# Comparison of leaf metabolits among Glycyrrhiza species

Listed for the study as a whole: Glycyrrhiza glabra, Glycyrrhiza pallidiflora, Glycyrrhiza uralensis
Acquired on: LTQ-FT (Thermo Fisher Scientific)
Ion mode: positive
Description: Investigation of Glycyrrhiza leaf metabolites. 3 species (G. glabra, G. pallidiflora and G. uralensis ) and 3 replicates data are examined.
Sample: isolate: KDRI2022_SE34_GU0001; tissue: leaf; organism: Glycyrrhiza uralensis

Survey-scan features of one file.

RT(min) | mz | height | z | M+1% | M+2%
35.97 | 774.429 | 3.3e4 | 1 | 45 | -
35.97 | 792.440 | 2.4e4 | - | - | -
35.97 | 913.356 | 1.5e4 | - | - | -
35.99 | 1063.365 | 4.4e4 | 1 | 62 | -
36.01 | 309.998 | 6.3e4 | - | - | -
36.01 | 1041.384 | 5.6e4 | - | - | -
36.03 | 718.301 | 8.8e4 | - | - | -
36.03 | 413.179 | 6.5e4 | - | - | -
36.03 | 408.223 | 5.5e4 | - | - | -
36.03 | 433.114 | 2.7e4 | - | - | -
36.03 | 380.022 | 2.1e4 | - | - | -
36.03 | 1150.369 | 1.5e4 | - | - | -
36.07 | 755.407 | 3.4e4 | - | - | -
36.07 | 271.188 | 3.1e4 | - | - | -
36.07 | 716.286 | 2.4e4 | - | - | -
36.09 | 679.188 | 9.8e4 | - | - | -
36.09 | 520.276 | 6.5e4 | - | - | -
36.09 | 811.252 | 5.9e4 | - | - | -
36.09 | 525.231 | 5.7e4 | - | - | -
36.09 | 811.222 | 2.8e4 | - | - | -
36.09 | 673.344 | 1.7e4 | - | - | -
36.09 | 610.274 | 1.6e4 | - | - | -
36.15 | 972.409 | 6.7e4 | 1 | 56 | -
36.15 | 631.276 | 6.2e4 | - | - | -
36.15 | 977.364 | 4.3e4 | - | - | -
36.15 | 530.260 | 3.4e4 | - | - | -
36.15 | 229.141 | 2.3e4 | - | - | -
36.17 | 810.903 | 1.9e4 | - | - | -
36.19 | 380.032 | 8.9e4 | - | - | -
36.19 | 666.240 | 7.3e4 | - | - | -
36.19 | 671.196 | 4.7e4 | - | - | -
36.19 | 452.192 | 4.0e4 | - | - | -
36.19 | 435.166 | 1.9e4 | - | - | -
36.19 | 811.919 | 1.6e4 | - | - | -
36.22 | 309.998 | 7.2e4 | - | - | -
36.22 | 535.216 | 4.7e4 | - | - | -
36.22 | 731.347 | 3.6e4 | - | - | -
36.22 | 973.502 | 3.4e4 | - | - | -
36.22 | 616.260 | 2.3e4 | - | - | -
36.24 | 1063.365 | 9.7e4 | 1 | 52 | -
